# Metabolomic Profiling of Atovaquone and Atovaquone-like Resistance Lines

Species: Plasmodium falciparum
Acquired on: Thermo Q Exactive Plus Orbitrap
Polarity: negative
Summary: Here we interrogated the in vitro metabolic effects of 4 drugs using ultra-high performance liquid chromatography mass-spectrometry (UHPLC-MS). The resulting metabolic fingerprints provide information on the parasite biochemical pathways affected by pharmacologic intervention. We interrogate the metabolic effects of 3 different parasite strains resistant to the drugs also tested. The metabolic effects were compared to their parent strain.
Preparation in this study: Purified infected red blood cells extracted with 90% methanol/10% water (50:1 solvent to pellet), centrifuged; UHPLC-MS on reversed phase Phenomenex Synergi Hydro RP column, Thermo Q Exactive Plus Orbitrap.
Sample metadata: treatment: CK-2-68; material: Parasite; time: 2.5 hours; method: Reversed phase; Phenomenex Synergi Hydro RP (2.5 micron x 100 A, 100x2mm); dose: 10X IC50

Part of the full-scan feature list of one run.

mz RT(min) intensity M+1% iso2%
483.344 18.11 3.2e5 24 -
367.297 18.11 2.9e5 23 -
322.164 18.11 2.7e5 19 -
400.271 18.11 1.2e5 - -
302.179 18.11 1.1e5 - -
346.185 18.12 5.9e5 13 -
481.329 18.12 4.4e5 22 -
345.189 18.12 2.8e5 11 26
354.265 18.12 1.9e5 19 -
399.287 18.12 1.3e5 27 -
369.276 18.12 1.1e5 - -
310.239 18.12 1.1e5 - -
481.310 18.12 9.7e4 41 91
522.355 18.13 2.7e5 29 -
418.264 18.14 2.5e5 20 -
495.417 18.14 2.0e5 30 -
356.281 18.14 1.1e5 - -
432.279 18.14 1.1e5 - -
286.239 18.15 3.4e5 14 -
251.132 18.15 3.3e5 9 -
295.203 18.15 2.3e5 17 -
328.286 18.15 1.6e5 19 -
352.250 18.15 1.4e5 - -
482.324 18.15 1.4e5 24 -
493.329 18.15 1.4e5 - -
267.172 18.15 1.3e5 - -
344.979 18.15 1.2e5 - -
340.286 18.15 1.2e5 18 -
506.360 18.15 1.2e5 34 -
454.282 18.15 9.4e4 - -
468.309 18.16 2.6e5 27 17
453.334 18.16 9.3e4 36 -
438.287 18.17 2.1e5 26 -
452.314 18.18 1.1e5 29 -
301.177 18.19 5.0e5 - -
351.266 18.19 4.4e5 20 -
421.308 18.19 3.6e5 24 -
292.153 18.19 2.6e5 14 -
520.376 18.19 1.1e5 26 -
282.948 18.20 1.4e5 - -
368.317 18.20 9.2e4 - -
537.374 18.20 9.1e4 - -
536.371 18.23 2.7e5 - -
439.318 18.23 2.3e5 - -
509.324 18.23 2.2e5 26 -
335.169 18.23 2.2e5 11 -
440.303 18.23 2.0e5 23 -
478.279 18.23 9.9e4 23 -
456.297 18.24 2.6e5 27 -
267.208 18.25 2.2e5 17 -
333.219 18.25 1.5e5 21 -
334.173 18.25 1.1e5 - -
724.414 18.25 1.1e5 37 -
352.177 18.25 9.5e4 - -
399.203 18.26 2.1e5 22 -
473.324 18.26 1.9e5 24 -
566.334 18.26 1.4e5 34 -
454.329 18.27 2.3e5 25 -
528.355 18.27 1.7e5 30 -
337.286 18.27 1.4e5 21 -
525.355 18.29 4.8e5 28 -
286.166 18.29 4.6e5 16 -
542.381 18.29 2.6e5 30 -
597.413 18.29 2.3e5 30 -
349.196 18.30 1.4e5 - -
334.180 18.30 9.3e4 - -
403.231 18.31 9.9e4 - -
526.386 18.32 2.8e5 29 -
404.227 18.32 2.0e5 15 -
270.208 18.32 1.4e5 16 -
356.281 18.32 1.1e5 - -
495.308 18.32 9.8e4 30 -
270.244 18.33 2.7e5 18 -
428.313 18.33 2.2e5 28 -
313.120 18.33 1.3e5 20 -
307.155 18.33 1.2e5 - -
330.193 18.33 1.2e5 17 -
352.213 18.34 1.1e5 22 -
335.211 18.34 9.1e4 - -
294.244 18.35 1.8e5 20 -
250.181 18.35 1.4e5 19 -
298.275 18.36 3.4e5 20 -
386.328 18.36 1.2e5 25 -
354.193 18.36 9.8e4 - -
356.208 18.38 4.2e5 19 -
510.392 18.38 1.8e5 28 -
285.182 18.38 1.7e5 15 -
334.185 18.38 9.9e4 - -
937.242 18.39 2.4e5 - -
257.159 18.39 1.3e5 - -
342.193 18.39 9.9e4 - -
313.214 18.42 4.3e5 16 -
468.117 18.42 1.7e5 48 -
540.366 18.42 1.4e5 - -
938.245 18.42 1.3e5 25 -
284.151 18.43 2.4e5 16 -
538.386 18.43 1.9e5 33 -
483.308 18.43 9.4e4 27 -
252.197 18.44 4.0e5 18 -
479.350 18.46 2.5e5 27 -
